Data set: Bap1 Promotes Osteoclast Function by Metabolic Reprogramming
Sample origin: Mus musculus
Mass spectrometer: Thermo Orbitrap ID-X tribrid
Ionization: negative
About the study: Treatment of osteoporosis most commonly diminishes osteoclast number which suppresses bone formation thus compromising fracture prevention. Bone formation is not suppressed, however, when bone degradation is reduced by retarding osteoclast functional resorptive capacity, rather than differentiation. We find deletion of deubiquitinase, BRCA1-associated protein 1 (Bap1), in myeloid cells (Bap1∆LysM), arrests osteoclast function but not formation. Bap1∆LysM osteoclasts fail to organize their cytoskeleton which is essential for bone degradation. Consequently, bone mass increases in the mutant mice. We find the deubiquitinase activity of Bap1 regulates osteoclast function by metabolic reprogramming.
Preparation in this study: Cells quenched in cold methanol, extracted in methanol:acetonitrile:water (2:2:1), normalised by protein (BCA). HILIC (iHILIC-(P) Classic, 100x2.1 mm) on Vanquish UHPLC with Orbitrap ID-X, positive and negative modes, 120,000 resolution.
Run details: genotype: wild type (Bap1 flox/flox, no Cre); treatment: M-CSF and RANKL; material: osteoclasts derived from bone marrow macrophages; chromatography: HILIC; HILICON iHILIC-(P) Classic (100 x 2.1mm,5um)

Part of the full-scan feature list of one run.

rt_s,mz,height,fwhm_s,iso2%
64,710.312,3.8e4,7,-
64,682.280,3.4e4,8,-
64,607.388,3.3e4,7,-
64,684.263,3.2e4,7,-
64,169.087,3.1e4,10,-
64,454.267,3.1e4,8,-
64,390.240,2.8e4,10,-
64,485.068,2.7e4,7,-
64,96.009,2.7e4,10,-
64,411.261,2.5e4,7,-
64,239.060,2.4e4,10,-
64,232.029,2.3e4,7,-
64,591.394,2.3e4,8,-
64,223.028,2.1e4,10,-
64,460.220,2.0e4,5,-
64,585.344,1.9e4,12,-
64,405.214,1.9e4,8,-
64,655.422,1.9e4,7,-
64,196.984,1.9e4,8,-
64,217.108,1.8e4,17,-
64,229.135,1.7e4,7,-
64,326.208,1.6e4,7,-
64,113.061,1.3e4,20,-
64,216.045,1.3e4,8,-
64,656.230,1.2e4,7,-
64,301.190,1.2e4,8,-
64,229.119,1.2e4,12,-
64,482.263,9.9e3,12,-
64,92.022,6.9e3,10,-
66,219.175,3.7e4,5,-
66,400.307,3.5e4,7,-
66,375.275,3.3e4,7,-
66,408.212,2.4e4,7,-
66,336.327,2.2e4,7,-
66,403.306,2.1e4,7,-
66,220.063,2.0e4,5,-
66,211.134,2.0e4,10,-
66,123.902,1.9e4,12,-
66,171.066,1.6e4,18,-
66,391.199,1.6e4,10,-
66,133.066,1.6e4,7,-
66,892.567,1.6e4,7,-
66,169.051,1.5e4,7,-
66,313.120,8.1e3,7,-
67,846.586,4.0e4,8,-
67,241.120,3.3e4,5,-
67,185.082,3.1e4,17,-
67,652.367,2.8e4,5,-
67,484.278,2.5e4,7,-
67,854.592,2.4e4,8,-
67,442.267,2.4e4,10,-
67,242.213,2.3e4,7,-
67,506.289,2.3e4,7,-
67,261.134,2.3e4,7,-
67,894.584,2.2e4,7,-
67,518.262,2.1e4,7,-
67,193.087,1.7e4,10,-
67,840.539,1.5e4,10,-
67,828.574,1.5e4,7,-
67,383.230,1.3e4,15,-
67,826.559,1.3e4,10,-
67,286.141,1.3e4,18,-
67,445.187,1.2e4,7,-
67,816.537,1.1e4,7,-
67,395.244,1.1e4,8,-
69,233.103,3.7e4,7,-
69,201.124,3.6e4,7,-
69,330.167,3.4e4,10,-
69,165.041,3.3e4,13,-
69,259.130,3.2e4,8,-
69,194.013,3.1e4,8,-
69,353.117,3.1e4,7,-
69,197.097,3.0e4,7,-
69,470.262,2.6e4,10,-
69,171.121,2.0e4,8,-
69,350.172,1.8e4,13,-
69,237.092,1.6e4,8,-
69,189.077,1.4e4,17,-
69,357.178,1.3e4,18,-
69,555.314,1.2e4,8,-
69,149.010,1.2e4,10,-
69,227.093,1.2e4,8,-
69,273.146,1.1e4,8,-
69,124.040,1.1e4,29,-
71,117.056,3.6e4,12,-
71,159.103,3.0e4,7,-
71,231.135,2.7e4,10,-
71,178.062,2.6e4,8,-
71,399.225,2.4e4,17,-
71,428.252,2.2e4,15,-
71,157.051,2.0e4,15,-
71,440.252,1.9e4,8,-
71,466.268,1.8e4,7,-
71,545.274,1.7e4,7,-
71,129.019,1.6e4,15,-
71,150.031,1.3e4,13,-
71,355.162,1.3e4,19,-
71,132.057,1.2e4,13,-
71,139.051,1.1e4,17,-
71,154.947,1.1e4,53,-
